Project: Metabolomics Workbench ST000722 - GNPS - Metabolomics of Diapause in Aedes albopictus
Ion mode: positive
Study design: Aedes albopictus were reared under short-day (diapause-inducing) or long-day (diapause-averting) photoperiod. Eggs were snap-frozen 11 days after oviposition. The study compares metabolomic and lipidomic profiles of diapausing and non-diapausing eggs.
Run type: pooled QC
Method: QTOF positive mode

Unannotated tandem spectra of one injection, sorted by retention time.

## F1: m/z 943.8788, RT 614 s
89.1160 10;
88.1127 100

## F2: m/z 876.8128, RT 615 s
859.7642 79;
605.5375 42;
604.5328 44;
603.5251 67;
602.5205 50;
579.5232 70;
578.5188 68;
577.5101 100;
576.5053 86;
575.4989 46

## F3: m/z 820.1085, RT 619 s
803.7053 4;
784.7879 5;
577.5167 12;
576.5068 5;
575.5000 6;
549.4880 100;
548.4769 46;
547.4685 73;
521.4579 9;
520.4528 5

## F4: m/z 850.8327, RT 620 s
833.7510 17;
579.5235 87;
578.5200 83;
577.5092 100;
576.5055 85;
575.5024 42;
551.4921 78;
550.4895 78;
549.4847 48;
548.4755 14

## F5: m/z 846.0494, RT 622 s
829.7321 6;
828.7313 4;
602.5339 4;
575.5043 100;
574.4941 31;
573.4863 26;
549.4893 15;
548.4753 11;
547.4689 51

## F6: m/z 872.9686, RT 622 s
855.7446 33;
603.5317 6;
601.5185 100;
599.5020 55;
577.5198 10;
575.5029 96;
573.4861 98;
551.4991 63;
313.2755 7;
287.2372 6

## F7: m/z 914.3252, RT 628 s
914.3272 100;
613.8867 6;
612.8862 14;
611.8792 24;
610.8729 33;
609.8657 29;
608.8595 3

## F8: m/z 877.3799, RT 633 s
860.7799 8;
606.5519 24;
605.5486 34;
604.5370 45;
603.5323 81;
578.5199 59;
577.5161 100;
576.5060 22;
575.5022 34;
265.2526 5

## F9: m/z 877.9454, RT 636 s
860.7775 22;
606.5496 59;
605.5481 39;
604.5353 84;
603.5314 58;
580.5320 17;
578.5187 100;
577.5150 84;
576.5042 57;
575.5006 41

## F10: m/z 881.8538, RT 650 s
609.5713 23;
608.5615 96;
607.5576 100;
606.5533 49;
582.5439 43;
581.5400 55;
580.5319 98;
579.5266 93;
578.5225 53;
551.4954 23

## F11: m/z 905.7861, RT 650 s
634.5839 69;
633.5817 46;
632.5699 30;
608.5679 30;
606.5521 100;
605.5488 77;
604.5373 76;
603.5339 56;
576.5063 61;
575.5028 48

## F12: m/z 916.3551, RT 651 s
909.7842 12;
673.6102 7;
645.5719 8;
619.5645 15;
617.5543 31;
613.8882 32;
612.8852 88;
611.8809 100;
603.5325 27;
575.5059 11

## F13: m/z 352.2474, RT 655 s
352.2494 39;
335.2749 5;
74.0975 100

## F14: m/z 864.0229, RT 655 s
846.7997 26;
592.5749 100;
591.5718 44;
590.5588 24;
576.5076 28;
575.5032 16;
566.5588 45;
565.5549 24;
564.5434 73;
563.5396 38

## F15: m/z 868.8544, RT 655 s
581.5414 100;
580.5386 94;
579.5352 34

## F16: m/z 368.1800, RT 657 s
368.1779 5;
323.3094 8;
90.1202 8;
89.1161 51;
88.1129 100

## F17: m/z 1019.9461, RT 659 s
1019.9335 100;
984.8997 1;
937.8207 35;
737.7050 1;
731.6683 1;
604.5272 1;
548.4647 2;
547.4756 1;
369.3473 17

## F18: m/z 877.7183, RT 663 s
860.7872 6;
606.5519 22;
605.5469 10;
604.5369 58;
603.5339 26;
580.5677 6;
578.5222 100;
577.5173 53;
576.5043 21;
575.5001 11

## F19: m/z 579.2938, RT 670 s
579.2917 17;
301.1411 100

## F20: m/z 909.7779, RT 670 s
827.7149 3;
636.6022 81;
635.5967 35;
608.5690 100;
607.5629 52;
580.5370 38;
579.5354 22;
552.5011 20;
551.5049 16

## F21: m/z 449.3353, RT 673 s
449.3419 100;
241.0581 2;
102.1286 2;
59.0621 45

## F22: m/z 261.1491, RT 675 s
244.1479 47;
242.9761 47;
201.0732 14;
159.0357 25;
152.1036 50;
142.0305 90;
141.0007 30;
98.9758 100

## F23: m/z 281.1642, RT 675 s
281.1647 33;
207.0913 24;
206.0872 9;
205.0853 5;
151.0275 100;
150.0254 77;
149.0222 57;
122.0310 5;
121.0255 3

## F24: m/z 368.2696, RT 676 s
368.2673 52;
323.3155 4;
199.9693 4;
90.1185 6;
89.1163 46;
88.1131 100

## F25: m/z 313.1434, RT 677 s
281.2440 9;
257.2502 5;
245.2242 3;
239.0749 10;
212.1264 5;
205.0867 28;
149.0221 100;
121.0318 7;
91.0547 87;
65.0392 3

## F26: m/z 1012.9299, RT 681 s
1012.9244 100;
995.9016 5;
769.7056 1;
741.6750 11;
715.6573 10;
713.6373 10;
601.5160 8;
575.5010 3;
573.4898 5;
547.4685 5

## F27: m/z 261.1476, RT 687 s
242.9781 30;
201.0663 23;
201.0239 62;
200.0588 23;
160.0376 44;
160.0084 25;
159.0297 26;
159.0008 21;
142.0353 23;
98.9763 100

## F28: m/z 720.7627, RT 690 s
720.7603 100;
703.7355 23;
579.5316 53;
449.5074 17;
421.4779 13;
283.2622 39;
265.2513 16;
255.2316 28;
247.2405 7;
237.2206 12

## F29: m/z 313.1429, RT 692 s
296.2614 3;
296.2129 3;
205.0838 41;
149.0226 100;
121.0309 7;
111.0777 4;
105.0321 4;
91.0537 85;
65.0466 7

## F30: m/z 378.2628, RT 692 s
378.2631 88;
343.2943 4;
256.9672 7;
149.0215 8;
100.1112 100;
88.1129 4;
83.0866 8

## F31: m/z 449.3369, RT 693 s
449.3385 100;
59.0628 50

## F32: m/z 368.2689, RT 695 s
368.2699 57;
323.3030 5;
199.9668 6;
90.1190 5;
89.1151 51;
88.1122 100

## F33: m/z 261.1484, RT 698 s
242.9748 28;
205.1266 21;
201.0666 83;
200.9284 57;
159.0329 27;
159.0121 25;
140.9997 29;
139.9989 32;
99.9782 26;
98.9732 100

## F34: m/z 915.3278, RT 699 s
915.3315 100;
855.7429 4;
644.6565 4;
643.6401 12;
616.6169 4;
615.6049 8;
613.8943 8;
612.8878 16;
611.8796 26;
610.8734 28

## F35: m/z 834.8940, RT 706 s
834.8986 63;
817.8690 31;
799.8628 100;
781.8474 13;
575.5031 4;
563.5090 8;
549.4835 4;
547.4736 3

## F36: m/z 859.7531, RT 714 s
859.7523 100;
842.9003 1;
841.8290 2;
794.5538 2;
794.5253 2;
758.5862 2;
758.5596 2;
600.5104 1;
577.5143 4;
59.0627 3

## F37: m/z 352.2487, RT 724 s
352.2494 42;
74.0976 100

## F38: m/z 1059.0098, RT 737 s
1059.0082 100;
1042.0256 3;
1024.0237 1;
787.7538 17;
785.7390 3;
761.7401 1;
759.7223 11;
577.5184 1;
575.5042 8;
547.4739 4
